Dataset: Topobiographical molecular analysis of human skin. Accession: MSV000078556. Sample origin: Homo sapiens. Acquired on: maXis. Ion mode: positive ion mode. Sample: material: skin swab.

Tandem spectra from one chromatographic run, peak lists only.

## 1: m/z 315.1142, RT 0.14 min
105.033 <39>; 135.112 <4>; 148.877 <4>; 149.059 <100>; 150.063 <23>; 151.066 <4>; 188.125 <5>; 204.064 <5>; 250.179 <4>; 253.150 <6>; 255.023 <5>; 281.211 <4>; 286.016 <4>; 292.960 <4>

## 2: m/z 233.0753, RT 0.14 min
105.038 <7>; 131.978 <8>; 154.991 <7>; 162.970 <8>; 177.003 <7>; 195.082 <9>; 208.978 <8>; 209.061 <17>; 211.136 <6>; 217.109 <7>; 218.065 <6>; 221.025 <7>; 230.023 <7>; 233.078 <100>

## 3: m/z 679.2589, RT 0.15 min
228.954 <5>; 275.826 <5>; 337.103 <63>; 338.108 <10>; 359.138 <6>; 365.134 <100>; 366.140 <25>; 367.140 <5>; 367.379 <6>; 375.229 <6>; 383.037 <4>; 438.969 <6>; 440.658 <5>; 555.576 <5>

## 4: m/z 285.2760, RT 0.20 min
103.073 <9>; 105.038 <14>; 114.060 <8>; 149.058 <10>; 169.193 <9>; 177.080 <8>; 178.055 <9>; 209.953 <8>; 225.039 <8>; 243.057 <8>; 247.243 <12>; 258.064 <8>; 283.027 <12>; 285.278 <100>

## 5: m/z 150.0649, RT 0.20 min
103.038 <6>; 105.032 <6>; 106.991 <4>; 110.008 <100>; 110.979 <6>; 111.010 <16>; 126.042 <5>; 128.018 <93>; 128.987 <8>; 129.020 <18>; 131.039 <6>; 146.029 <20>; 147.031 <5>; 150.063 <8>

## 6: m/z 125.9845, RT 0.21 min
96.067 <8>; 104.070 <9>; 105.038 <12>; 105.996 <8>; 106.024 <12>; 106.075 <10>; 107.036 <8>; 110.007 <100>; 110.974 <9>; 114.090 <7>; 118.061 <11>; 119.079 <10>; 123.955 <8>; 124.086 <16>

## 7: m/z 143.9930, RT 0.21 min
100.076 <35>; 101.981 <33>; 105.036 <33>; 110.010 <88>; 114.090 <100>; 123.097 <95>; 125.986 <91>; 126.983 <29>; 128.018 <70>; 130.084 <48>; 130.994 <33>; 133.034 <30>; 141.980 <48>; 143.997 <88>

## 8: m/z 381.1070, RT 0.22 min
111.074 <9>; 122.083 <7>; 176.127 <7>; 203.051 <20>; 212.043 <12>; 219.079 <12>; 232.033 <9>; 261.105 <10>; 262.040 <7>; 276.140 <24>; 277.084 <11>; 283.075 <8>; 336.093 <7>; 381.107 <100>

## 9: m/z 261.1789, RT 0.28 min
95.060 <6>; 104.068 <9>; 113.072 <9>; 114.090 <16>; 121.038 <49>; 122.080 <68>; 129.104 <5>; 139.049 <100>; 140.051 <11>; 141.056 <6>; 158.116 <8>; 203.049 <14>; 246.108 <11>; 261.181 <78>

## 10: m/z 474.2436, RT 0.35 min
105.032 <9>; 122.078 <7>; 130.053 <9>; 132.100 <100>; 133.105 <13>; 163.075 <43>; 164.082 <11>; 205.104 <7>; 274.085 <10>; 307.116 <7>; 346.012 <8>; 346.125 <7>; 348.066 <8>; 472.233 <7>

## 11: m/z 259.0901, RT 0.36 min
121.040 <5>; 122.078 <6>; 130.049 <98>; 131.051 <11>; 132.100 <100>; 133.106 <6>; 139.048 <7>; 257.071 <3>; 257.245 <8>

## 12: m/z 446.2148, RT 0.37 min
106.048 <19>; 110.071 <8>; 132.101 <100>; 150.055 <6>; 161.059 <6>; 163.074 <10>; 186.102 <5>; 187.101 <6>; 267.074 <10>; 268.102 <6>; 279.031 <5>; 293.092 <6>; 317.064 <7>; 317.116 <6>

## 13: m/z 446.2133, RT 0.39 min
130.051 <10>; 130.096 <6>; 132.101 <100>; 133.106 <12>; 139.046 <6>; 149.059 <16>; 149.927 <8>; 176.097 <6>; 182.086 <6>; 190.067 <6>; 203.051 <6>; 229.072 <6>; 327.171 <6>; 444.187 <6>

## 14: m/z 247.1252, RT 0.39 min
113.036 <8>; 114.091 <13>; 118.087 <72>; 120.066 <13>; 126.051 <8>; 130.049 <33>; 130.100 <8>; 132.101 <13>; 133.103 <10>; 190.097 <9>; 230.099 <30>; 231.100 <33>; 245.186 <59>; 247.129 <100>

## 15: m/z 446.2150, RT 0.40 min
123.047 <7>; 130.050 <11>; 132.101 <100>; 133.103 <9>; 134.106 <7>; 147.116 <6>; 149.059 <19>; 167.071 <5>; 182.084 <5>; 197.117 <7>; 315.135 <7>; 316.989 <5>; 354.829 <6>; 446.209 <6>

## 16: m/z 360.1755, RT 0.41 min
105.034 <42>; 106.045 <5>; 119.046 <8>; 120.066 <5>; 130.049 <12>; 132.102 <13>; 136.071 <5>; 163.075 <100>; 164.078 <15>; 165.051 <5>; 182.083 <6>; 249.079 <6>; 295.135 <5>; 300.102 <5>

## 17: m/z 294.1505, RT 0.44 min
102.053 <6>; 114.057 <14>; 132.065 <18>; 132.102 <11>; 158.043 <5>; 160.060 <50>; 212.124 <8>; 230.139 <18>; 247.094 <6>; 258.131 <10>; 276.143 <100>; 277.144 <22>; 278.147 <6>; 294.154 <29>

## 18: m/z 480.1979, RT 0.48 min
107.049 <8>; 110.071 <7>; 120.079 <40>; 121.083 <10>; 139.047 <10>; 157.046 <7>; 165.050 <7>; 166.085 <100>; 167.087 <14>; 237.087 <7>; 267.168 <7>; 337.099 <10>; 337.139 <7>; 339.172 <7>

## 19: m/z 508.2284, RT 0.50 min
103.052 <12>; 105.038 <8>; 120.080 <97>; 122.087 <7>; 158.999 <8>; 163.074 <17>; 164.074 <10>; 166.085 <100>; 167.088 <9>; 261.094 <7>; 269.125 <7>; 310.754 <9>; 337.095 <8>; 506.570 <7>

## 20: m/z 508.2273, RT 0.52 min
103.053 <12>; 120.081 <70>; 121.084 <12>; 131.047 <11>; 149.058 <12>; 163.074 <15>; 164.075 <8>; 166.085 <100>; 167.088 <25>; 168.090 <8>; 209.087 <8>; 293.076 <8>; 302.946 <8>; 346.000 <18>

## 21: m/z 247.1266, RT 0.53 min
114.092 <8>; 118.085 <36>; 130.049 <7>; 170.043 <7>; 172.078 <9>; 175.107 <8>; 184.096 <8>; 201.120 <7>; 211.131 <7>; 229.143 <7>; 230.099 <18>; 231.142 <9>; 245.184 <14>; 247.128 <100>

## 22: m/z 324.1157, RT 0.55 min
104.113 <8>; 120.080 <13>; 149.060 <14>; 150.065 <17>; 151.063 <12>; 166.084 <31>; 192.076 <100>; 193.078 <13>; 193.104 <8>; 267.271 <13>; 285.277 <41>; 301.833 <9>; 322.122 <12>; 324.116 <21>

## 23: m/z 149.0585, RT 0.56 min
102.062 <7>; 103.053 <12>; 105.031 <13>; 106.037 <7>; 113.063 <6>; 120.055 <8>; 120.081 <6>; 128.007 <7>; 129.008 <6>; 130.085 <10>; 130.962 <6>; 131.047 <11>; 131.928 <7>; 149.058 <100>

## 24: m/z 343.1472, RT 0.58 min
105.033 <54>; 106.037 <9>; 110.070 <9>; 120.078 <6>; 129.100 <5>; 163.073 <100>; 164.079 <25>; 166.087 <16>; 248.029 <5>; 265.067 <5>; 302.009 <7>; 310.054 <6>; 330.665 <5>; 340.699 <8>

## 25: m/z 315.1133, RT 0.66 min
99.043 <5>; 105.032 <20>; 106.047 <5>; 125.039 <4>; 142.984 <4>; 149.059 <100>; 150.060 <14>; 197.019 <5>; 213.018 <5>; 226.138 <5>; 263.089 <5>; 300.139 <5>; 306.141 <5>; 313.311 <5>

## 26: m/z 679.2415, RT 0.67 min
105.029 <6>; 255.133 <6>; 337.103 <62>; 338.023 <6>; 338.109 <13>; 339.111 <9>; 365.136 <100>; 366.135 <33>; 425.088 <6>; 501.053 <6>; 507.066 <6>; 530.549 <6>; 597.117 <6>; 627.010 <8>

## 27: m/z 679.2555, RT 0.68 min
164.075 <6>; 169.043 <7>; 170.039 <7>; 245.017 <5>; 290.067 <6>; 337.102 <31>; 338.112 <26>; 339.104 <9>; 365.135 <100>; 366.138 <17>; 367.143 <10>; 436.078 <6>; 439.089 <7>; 637.052 <6>

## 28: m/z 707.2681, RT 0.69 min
195.076 <8>; 204.908 <8>; 243.085 <9>; 269.105 <8>; 293.093 <8>; 335.975 <8>; 357.967 <8>; 365.134 <100>; 366.139 <36>; 377.056 <8>; 418.039 <8>; 468.525 <9>; 498.880 <8>; 601.610 <14>

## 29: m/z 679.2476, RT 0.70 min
105.033 <8>; 112.099 <5>; 165.047 <4>; 259.045 <5>; 297.202 <5>; 337.104 <66>; 338.107 <12>; 365.133 <100>; 366.138 <24>; 367.142 <6>; 397.922 <5>; 478.932 <5>; 491.020 <5>; 506.190 <5>

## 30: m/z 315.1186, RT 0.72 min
105.033 <13>; 111.044 <3>; 115.939 <3>; 123.115 <3>; 146.019 <3>; 149.059 <100>; 150.062 <13>; 204.075 <3>; 272.107 <3>; 279.208 <3>; 313.167 <3>

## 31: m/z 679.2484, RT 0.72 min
136.080 <7>; 149.054 <6>; 150.061 <7>; 253.017 <6>; 273.023 <8>; 310.982 <7>; 333.150 <6>; 337.103 <70>; 338.112 <13>; 365.135 <100>; 366.140 <39>; 450.026 <6>; 483.135 <7>; 622.890 <7>

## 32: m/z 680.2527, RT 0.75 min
193.093 <5>; 203.076 <5>; 243.103 <5>; 279.065 <5>; 337.101 <69>; 343.152 <5>; 350.055 <5>; 365.134 <100>; 366.139 <25>; 367.139 <15>; 368.129 <6>; 479.049 <5>; 566.552 <6>; 597.574 <6>

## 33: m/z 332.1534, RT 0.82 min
105.032 <37>; 105.052 <6>; 117.087 <6>; 148.989 <8>; 149.060 <100>; 150.064 <12>; 169.048 <4>; 207.059 <4>; 215.174 <4>; 271.233 <5>; 284.123 <6>; 293.216 <5>; 313.181 <5>; 314.311 <5>

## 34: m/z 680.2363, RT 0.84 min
149.054 <6>; 191.055 <5>; 337.102 <66>; 337.151 <7>; 338.106 <15>; 365.134 <100>; 366.138 <24>; 413.155 <7>; 489.093 <6>; 499.471 <6>; 505.613 <6>; 552.936 <6>; 591.022 <6>; 600.129 <6>

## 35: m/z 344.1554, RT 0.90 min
105.032 <27>; 106.042 <7>; 163.074 <100>; 164.078 <20>; 176.104 <4>; 186.037 <4>; 201.120 <4>; 217.091 <5>; 226.111 <4>; 240.241 <4>; 260.028 <5>; 271.046 <5>; 312.126 <5>; 325.128 <4>

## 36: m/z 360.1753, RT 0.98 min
105.032 <49>; 106.036 <6>; 122.034 <5>; 130.069 <4>; 163.074 <100>; 164.074 <15>; 198.070 <4>; 207.031 <4>; 219.058 <4>; 232.078 <4>; 266.029 <4>; 266.058 <5>; 291.176 <4>; 303.081 <4>

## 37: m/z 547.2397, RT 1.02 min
119.070 <11>; 143.065 <7>; 144.046 <8>; 146.058 <22>; 188.069 <100>; 205.097 <66>; 206.100 <14>; 233.075 <8>; 276.996 <9>; 308.121 <9>; 331.143 <8>; 337.104 <22>; 415.117 <9>; 525.980 <7>

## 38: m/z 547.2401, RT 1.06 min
118.065 <12>; 144.079 <8>; 145.966 <9>; 146.059 <65>; 159.090 <9>; 170.062 <10>; 188.069 <100>; 189.069 <8>; 205.096 <96>; 206.097 <21>; 337.103 <33>; 338.101 <9>; 365.137 <11>; 366.146 <10>

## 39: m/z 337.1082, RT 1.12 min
122.083 <4>; 149.064 <3>; 149.098 <4>; 158.088 <4>; 188.068 <10>; 205.097 <8>; 206.093 <5>; 221.987 <4>; 249.139 <3>; 265.031 <4>; 297.068 <3>; 301.036 <3>; 335.224 <4>; 337.104 <100>

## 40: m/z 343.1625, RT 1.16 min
93.003 <6>; 105.033 <40>; 112.103 <6>; 123.047 <8>; 136.077 <7>; 163.074 <100>; 164.078 <34>; 169.051 <7>; 205.096 <8>; 237.041 <7>; 279.075 <7>; 302.016 <7>; 309.203 <7>; 319.073 <6>

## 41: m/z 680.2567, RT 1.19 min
197.022 <4>; 205.095 <7>; 206.054 <5>; 240.011 <6>; 240.963 <4>; 334.185 <5>; 337.102 <56>; 338.105 <14>; 359.092 <4>; 365.134 <100>; 366.140 <12>; 367.142 <7>; 424.048 <5>; 610.557 <6>

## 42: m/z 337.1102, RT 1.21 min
115.058 <23>; 117.059 <25>; 118.064 <54>; 143.072 <29>; 145.045 <21>; 146.060 <59>; 149.054 <29>; 170.063 <24>; 181.076 <21>; 188.070 <100>; 190.086 <23>; 205.095 <77>; 255.118 <21>; 293.001 <25>

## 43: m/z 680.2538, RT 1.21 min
130.065 <6>; 188.071 <10>; 189.067 <6>; 205.092 <6>; 227.078 <9>; 243.054 <6>; 257.968 <5>; 337.104 <68>; 338.104 <10>; 339.091 <5>; 365.135 <100>; 366.139 <23>; 449.187 <5>; 538.128 <5>

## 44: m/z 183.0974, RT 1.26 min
97.967 <17>; 113.962 <6>; 123.078 <4>; 125.058 <5>; 135.081 <4>; 137.096 <7>; 141.957 <11>; 151.073 <4>; 155.071 <4>; 165.011 <5>; 165.089 <7>; 167.071 <5>; 180.090 <5>; 183.099 <100>

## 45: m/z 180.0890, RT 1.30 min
105.034 <34>; 119.050 <38>; 124.052 <35>; 125.019 <38>; 125.096 <58>; 138.973 <30>; 141.959 <34>; 143.107 <100>; 144.105 <30>; 151.076 <30>; 162.080 <34>; 171.084 <60>; 178.058 <66>; 180.089 <58>

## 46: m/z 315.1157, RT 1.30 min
105.034 <23>; 114.086 <5>; 149.058 <100>; 150.064 <21>; 157.084 <15>; 157.963 <5>; 158.010 <5>; 167.079 <6>; 180.089 <6>; 183.098 <8>; 184.104 <8>; 188.057 <5>; 199.115 <5>; 266.915 <5>

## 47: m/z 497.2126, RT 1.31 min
205.036 <5>; 207.099 <6>; 282.994 <5>; 302.929 <6>; 305.095 <6>; 318.118 <6>; 336.041 <5>; 337.102 <100>; 338.107 <15>; 339.121 <6>; 365.137 <12>; 385.156 <7>; 453.148 <6>; 459.101 <6>

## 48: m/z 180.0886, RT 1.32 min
97.968 <36>; 123.049 <24>; 125.046 <24>; 125.095 <38>; 139.064 <23>; 141.959 <49>; 143.104 <100>; 145.026 <23>; 148.051 <22>; 159.968 <27>; 166.057 <22>; 168.085 <21>; 171.084 <50>; 180.088 <33>

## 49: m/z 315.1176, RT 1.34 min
105.005 <7>; 105.033 <31>; 134.060 <6>; 149.059 <100>; 150.062 <18>; 151.037 <7>; 157.081 <18>; 177.093 <6>; 183.099 <8>; 212.983 <6>; 228.098 <6>; 277.036 <6>; 278.076 <7>; 297.061 <7>

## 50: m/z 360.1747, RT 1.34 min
102.030 <5>; 105.032 <38>; 106.035 <8>; 112.086 <5>; 155.068 <5>; 163.074 <100>; 164.079 <21>; 181.061 <5>; 183.096 <5>; 199.059 <6>; 213.997 <4>; 219.087 <5>; 229.114 <7>; 255.016 <5>

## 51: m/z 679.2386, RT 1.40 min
166.099 <7>; 229.117 <6>; 303.268 <6>; 304.127 <6>; 337.104 <100>; 338.105 <10>; 365.133 <86>; 366.138 <53>; 367.133 <6>; 440.073 <6>; 481.084 <7>; 518.058 <6>; 549.756 <9>; 628.669 <10>

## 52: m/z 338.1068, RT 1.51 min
95.085 <17>; 142.874 <17>; 156.077 <15>; 168.087 <22>; 181.083 <63>; 183.098 <26>; 198.888 <13>; 237.090 <14>; 255.089 <16>; 267.054 <16>; 300.170 <14>; 321.093 <16>; 323.091 <15>; 338.105 <100>

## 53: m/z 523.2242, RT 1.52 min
105.036 <8>; 174.103 <9>; 200.006 <8>; 206.045 <7>; 217.079 <7>; 307.012 <8>; 331.049 <7>; 337.106 <9>; 365.134 <100>; 366.141 <14>; 367.139 <15>; 380.070 <7>; 438.236 <9>; 485.559 <7>

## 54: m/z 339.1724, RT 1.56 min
105.034 <6>; 110.975 <5>; 132.079 <4>; 159.074 <4>; 167.025 <5>; 181.081 <24>; 182.088 <6>; 223.126 <4>; 239.974 <4>; 251.082 <4>; 269.128 <4>; 284.032 <4>; 301.074 <5>; 337.103 <100>

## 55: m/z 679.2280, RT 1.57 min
105.027 <7>; 199.059 <7>; 217.059 <8>; 337.104 <83>; 338.106 <25>; 339.069 <6>; 339.102 <16>; 365.134 <100>; 366.137 <48>; 367.177 <7>; 385.246 <10>; 409.148 <8>; 413.139 <8>; 452.061 <6>

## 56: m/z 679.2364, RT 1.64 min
148.046 <6>; 167.074 <6>; 218.009 <6>; 261.129 <7>; 299.052 <6>; 307.939 <6>; 319.105 <6>; 337.106 <71>; 338.106 <8>; 365.133 <100>; 365.200 <7>; 366.136 <65>; 543.681 <7>; 545.978 <7>

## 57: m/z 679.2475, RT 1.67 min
201.050 <6>; 217.085 <5>; 276.970 <5>; 337.102 <41>; 338.102 <14>; 338.167 <5>; 363.207 <5>; 365.133 <100>; 366.134 <20>; 367.136 <11>; 373.271 <6>; 431.210 <6>; 511.108 <6>; 570.468 <6>

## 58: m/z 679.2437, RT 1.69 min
110.062 <6>; 163.069 <6>; 199.059 <7>; 260.070 <6>; 337.102 <67>; 338.102 <12>; 339.120 <6>; 353.083 <7>; 365.136 <100>; 366.138 <31>; 367.146 <8>; 496.520 <7>; 581.020 <8>; 677.611 <7>

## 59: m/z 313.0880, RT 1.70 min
105.032 <66>; 110.033 <7>; 149.058 <100>; 157.079 <7>; 171.148 <8>; 182.120 <8>; 184.006 <7>; 195.065 <7>; 211.072 <8>; 212.992 <8>; 215.197 <7>; 240.149 <10>; 295.081 <9>; 313.089 <8>

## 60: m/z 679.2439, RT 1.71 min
255.086 <5>; 265.060 <5>; 274.952 <5>; 337.101 <61>; 338.109 <8>; 339.106 <5>; 343.967 <4>; 365.134 <100>; 366.138 <23>; 512.062 <4>; 534.164 <5>; 548.494 <4>; 577.876 <5>; 591.365 <5>

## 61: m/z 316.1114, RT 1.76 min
105.032 <50>; 112.044 <6>; 121.064 <7>; 147.044 <5>; 149.059 <100>; 150.063 <24>; 157.057 <5>; 160.988 <6>; 161.997 <8>; 239.143 <6>; 286.090 <6>; 300.178 <6>; 301.067 <7>; 314.153 <9>

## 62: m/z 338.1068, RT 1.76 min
110.072 <18>; 121.083 <14>; 145.055 <13>; 156.078 <13>; 181.078 <20>; 187.082 <18>; 192.066 <13>; 255.067 <18>; 258.073 <14>; 266.000 <17>; 267.168 <14>; 275.193 <13>; 286.123 <17>; 338.106 <100>

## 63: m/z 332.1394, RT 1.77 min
105.032 <26>; 109.063 <6>; 112.955 <7>; 120.053 <6>; 149.059 <100>; 150.063 <21>; 243.057 <8>; 253.026 <6>; 255.054 <7>; 277.178 <7>; 285.018 <6>; 295.084 <7>; 295.197 <12>; 296.075 <8>

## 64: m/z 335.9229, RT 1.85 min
104.046 <67>; 109.028 <69>; 110.071 <72>; 149.056 <100>; 150.062 <100>; 151.034 <72>; 227.066 <78>; 270.101 <78>; 270.143 <69>; 280.122 <86>; 290.119 <72>; 331.679 <69>; 333.164 <75>; 335.924 <72>

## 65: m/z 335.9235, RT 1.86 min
105.034 <56>; 127.044 <53>; 150.063 <95>; 151.065 <100>; 171.075 <86>; 187.072 <58>; 220.104 <58>; 231.125 <51>; 260.192 <67>; 298.138 <53>; 330.846 <56>; 331.674 <67>; 334.167 <53>; 335.922 <72>

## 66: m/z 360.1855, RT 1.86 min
105.033 <34>; 115.080 <5>; 146.057 <5>; 163.074 <100>; 164.078 <21>; 192.141 <5>; 195.046 <5>; 199.054 <5>; 201.087 <5>; 217.085 <5>; 277.112 <7>; 282.085 <7>; 327.157 <5>; 343.252 <6>

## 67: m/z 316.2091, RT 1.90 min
105.034 <34>; 135.041 <6>; 145.880 <7>; 149.058 <100>; 150.062 <11>; 169.133 <6>; 176.090 <7>; 177.098 <7>; 191.079 <7>; 216.127 <7>; 227.168 <8>; 257.008 <7>; 300.016 <6>; 312.045 <7>

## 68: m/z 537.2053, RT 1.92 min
125.071 <9>; 165.116 <9>; 223.094 <10>; 225.108 <17>; 226.113 <12>; 250.125 <8>; 337.103 <100>; 338.104 <25>; 347.761 <8>; 365.130 <10>; 423.189 <8>; 448.657 <9>; 491.215 <8>; 534.734 <8>

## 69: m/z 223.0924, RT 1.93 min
105.066 <5>; 116.958 <5>; 123.117 <6>; 129.098 <6>; 134.060 <5>; 137.057 <9>; 141.093 <5>; 155.990 <5>; 167.058 <5>; 172.039 <5>; 184.049 <6>; 206.016 <6>; 221.077 <6>; 223.093 <100>

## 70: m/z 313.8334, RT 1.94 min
105.032 <20>; 106.034 <9>; 110.073 <6>; 129.060 <6>; 149.059 <100>; 150.063 <15>; 171.117 <7>; 177.095 <6>; 183.047 <7>; 227.981 <6>; 253.092 <8>; 253.140 <6>; 265.932 <6>; 313.836 <8>

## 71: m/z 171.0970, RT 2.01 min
105.032 <8>; 109.029 <15>; 111.009 <12>; 111.043 <32>; 112.957 <8>; 126.030 <19>; 137.096 <11>; 139.041 <10>; 141.053 <93>; 142.056 <17>; 151.073 <10>; 169.048 <100>; 169.081 <10>; 171.098 <59>

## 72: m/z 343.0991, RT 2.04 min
105.033 <46>; 129.105 <7>; 149.064 <7>; 163.074 <100>; 164.077 <30>; 165.060 <5>; 181.049 <59>; 183.063 <6>; 193.046 <10>; 197.126 <6>; 199.060 <11>; 227.144 <6>; 325.094 <13>; 338.228 <6>

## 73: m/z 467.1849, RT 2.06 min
106.049 <5>; 121.061 <6>; 156.075 <5>; 203.031 <5>; 223.094 <5>; 265.107 <9>; 310.078 <5>; 324.079 <5>; 345.015 <5>; 363.135 <6>; 370.128 <6>; 425.097 <5>; 455.195 <5>; 467.187 <100>

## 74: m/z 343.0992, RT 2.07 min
97.030 <8>; 105.032 <65>; 106.036 <12>; 123.043 <15>; 127.037 <7>; 163.074 <100>; 164.078 <24>; 165.063 <7>; 181.049 <11>; 193.048 <30>; 223.057 <7>; 278.139 <7>; 327.083 <9>; 328.093 <8>

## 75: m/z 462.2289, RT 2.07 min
105.032 <6>; 105.069 <10>; 109.100 <9>; 117.072 <6>; 123.082 <9>; 135.080 <10>; 146.105 <8>; 159.082 <10>; 247.129 <11>; 261.109 <8>; 265.142 <100>; 266.146 <31>; 277.122 <6>; 459.020 <7>

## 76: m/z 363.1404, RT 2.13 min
105.033 <21>; 123.044 <54>; 124.053 <19>; 137.060 <28>; 141.069 <19>; 151.041 <28>; 152.046 <21>; 163.072 <63>; 164.080 <26>; 167.069 <100>; 195.032 <19>; 271.092 <28>; 313.112 <46>; 345.131 <23>

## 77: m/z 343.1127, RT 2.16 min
95.008 <9>; 105.033 <62>; 111.046 <12>; 125.057 <11>; 137.060 <9>; 153.051 <9>; 155.075 <7>; 163.074 <100>; 164.079 <14>; 165.084 <9>; 181.050 <19>; 185.080 <40>; 203.059 <8>; 341.266 <8>

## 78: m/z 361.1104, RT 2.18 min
105.033 <56>; 110.041 <6>; 149.052 <7>; 153.053 <10>; 163.074 <100>; 164.079 <11>; 181.049 <67>; 182.050 <9>; 184.092 <6>; 185.082 <20>; 199.058 <9>; 208.096 <9>; 310.197 <6>; 325.093 <10>

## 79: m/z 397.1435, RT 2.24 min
131.048 <6>; 156.057 <6>; 167.070 <54>; 168.076 <16>; 176.070 <6>; 209.077 <100>; 210.078 <9>; 217.141 <6>; 237.048 <6>; 304.093 <6>; 333.130 <16>; 337.090 <7>; 345.129 <24>; 397.149 <26>

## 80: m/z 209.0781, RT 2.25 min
105.030 <25>; 107.046 <22>; 121.026 <15>; 135.043 <14>; 147.037 <12>; 163.040 <13>; 167.074 <16>; 178.062 <35>; 179.035 <16>; 181.087 <23>; 182.085 <17>; 194.056 <84>; 195.058 <18>; 209.080 <100>

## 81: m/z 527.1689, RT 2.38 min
93.049 <5>; 120.079 <4>; 185.040 <5>; 185.084 <5>; 209.095 <5>; 220.069 <7>; 267.157 <7>; 281.134 <6>; 317.137 <5>; 337.102 <10>; 338.109 <13>; 365.139 <6>; 414.158 <5>; 527.173 <100>

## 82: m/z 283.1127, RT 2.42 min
119.050 <9>; 139.071 <8>; 141.994 <14>; 165.052 <9>; 177.085 <13>; 209.074 <9>; 210.120 <8>; 215.065 <9>; 249.142 <13>; 264.090 <14>; 265.137 <23>; 281.096 <10>; 281.132 <39>; 283.115 <100>

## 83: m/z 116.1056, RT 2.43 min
114.094 <6>; 116.107 <100>

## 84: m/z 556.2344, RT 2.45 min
107.047 <7>; 140.046 <7>; 147.041 <9>; 241.081 <9>; 251.067 <10>; 268.154 <8>; 301.101 <8>; 329.143 <9>; 331.172 <9>; 347.147 <100>; 348.157 <28>; 349.149 <9>; 365.134 <16>; 366.137 <8>

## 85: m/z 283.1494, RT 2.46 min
97.063 <4>; 119.042 <4>; 119.087 <4>; 125.053 <4>; 131.094 <4>; 153.049 <4>; 157.122 <4>; 160.996 <4>; 193.091 <4>; 218.053 <4>; 235.166 <4>; 265.145 <8>; 281.134 <17>; 283.151 <100>

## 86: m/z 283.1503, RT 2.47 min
129.068 <10>; 137.029 <14>; 141.069 <10>; 165.088 <9>; 205.119 <11>; 227.071 <16>; 229.118 <9>; 237.081 <8>; 241.073 <8>; 242.080 <11>; 251.084 <47>; 265.140 <11>; 281.134 <33>; 283.149 <100>

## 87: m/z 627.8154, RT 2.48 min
175.069 <11>; 236.011 <10>; 283.150 <88>; 284.154 <16>; 313.159 <12>; 333.676 <11>; 337.110 <20>; 342.181 <10>; 346.201 <12>; 365.138 <25>; 366.133 <18>; 551.301 <21>; 579.284 <14>; 627.819 <100>

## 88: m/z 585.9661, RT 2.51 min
187.103 <11>; 203.065 <12>; 207.104 <11>; 249.102 <14>; 270.133 <15>; 284.155 <12>; 338.102 <14>; 339.141 <10>; 339.181 <10>; 365.136 <24>; 391.175 <15>; 408.071 <9>; 550.946 <10>; 585.968 <100>

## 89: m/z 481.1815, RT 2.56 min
137.059 <100>; 138.064 <6>; 158.115 <7>; 161.062 <12>; 239.063 <6>; 283.091 <6>; 285.110 <17>; 297.110 <24>; 309.110 <9>; 315.119 <48>; 316.126 <21>; 337.104 <8>; 451.179 <7>; 463.174 <6>

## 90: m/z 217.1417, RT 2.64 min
95.085 <10>; 97.099 <12>; 113.095 <27>; 119.035 <10>; 125.093 <28>; 131.110 <9>; 137.095 <11>; 144.044 <9>; 156.102 <11>; 163.047 <17>; 174.084 <9>; 179.108 <15>; 199.068 <12>; 217.142 <100>

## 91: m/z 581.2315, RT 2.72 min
110.068 <13>; 181.049 <10>; 181.086 <8>; 239.087 <8>; 265.142 <11>; 267.155 <8>; 337.103 <29>; 365.136 <100>; 366.137 <38>; 367.138 <13>; 367.170 <10>; 417.160 <7>; 471.144 <7>; 579.207 <16>
